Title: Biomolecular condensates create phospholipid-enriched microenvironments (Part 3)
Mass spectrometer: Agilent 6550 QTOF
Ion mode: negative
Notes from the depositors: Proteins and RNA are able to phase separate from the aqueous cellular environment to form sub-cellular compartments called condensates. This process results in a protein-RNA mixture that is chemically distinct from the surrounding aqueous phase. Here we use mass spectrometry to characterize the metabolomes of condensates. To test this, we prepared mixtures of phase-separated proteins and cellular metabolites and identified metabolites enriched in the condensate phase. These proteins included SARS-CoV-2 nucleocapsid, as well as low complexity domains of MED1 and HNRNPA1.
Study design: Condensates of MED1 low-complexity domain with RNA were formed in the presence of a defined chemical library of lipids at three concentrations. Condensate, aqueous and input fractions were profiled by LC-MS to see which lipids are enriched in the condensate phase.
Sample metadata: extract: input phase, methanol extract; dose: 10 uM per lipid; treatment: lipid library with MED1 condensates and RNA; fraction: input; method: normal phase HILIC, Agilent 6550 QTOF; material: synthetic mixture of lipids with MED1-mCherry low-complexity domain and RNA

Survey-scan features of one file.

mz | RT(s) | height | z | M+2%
365.222 | 160 | 4.1e4 | 1 | 38
327.144 | 160 | 1.3e4 | - | -
175.067 | 160 | 8.5e3 | - | -
301.127 | 160 | 6.7e3 | - | -
391.006 | 160 | 5.1e3 | - | -
225.021 | 161 | 2.3e4 | - | -
269.132 | 161 | 1.7e4 | - | -
255.088 | 161 | 1.1e4 | - | -
233.100 | 161 | 8.5e3 | - | -
206.020 | 161 | 7.9e3 | - | -
235.081 | 161 | 7.7e3 | - | -
393.992 | 161 | 6.5e3 | - | -
221.027 | 161 | 6.2e3 | - | -
234.065 | 162 | 1.1e4 | - | -
275.076 | 162 | 6.8e3 | - | -
70.946 | 163 | 2.5e4 | - | -
72.943 | 163 | 1.8e4 | - | -
139.014 | 163 | 8.2e3 | - | -
210.041 | 164 | 9.8e3 | - | -
96.922 | 165 | 3.1e4 | - | -
200.024 | 165 | 2.8e4 | - | -
214.038 | 165 | 1.4e4 | - | -
463.164 | 166 | 2.0e4 | - | -
196.030 | 166 | 1.6e4 | - | -
135.030 | 167 | 4.1e4 | - | -
191.129 | 167 | 4.1e4 | - | -
511.182 | 167 | 3.3e4 | - | -
469.135 | 167 | 2.7e4 | - | -
124.992 | 167 | 2.5e4 | - | -
171.043 | 169 | 4.0e4 | - | -
285.002 | 169 | 3.9e4 | - | -
135.895 | 169 | 3.9e4 | - | -
373.011 | 169 | 2.2e4 | - | -
235.005 | 170 | 3.7e4 | - | -
255.088 | 170 | 3.4e4 | - | -
200.990 | 171 | 2.4e4 | - | -
170.993 | 172 | 2.7e4 | - | -
119.035 | 172 | 2.6e4 | - | -
658.064 | 172 | 2.4e4 | - | -
919.227 | 173 | 3.3e4 | - | -
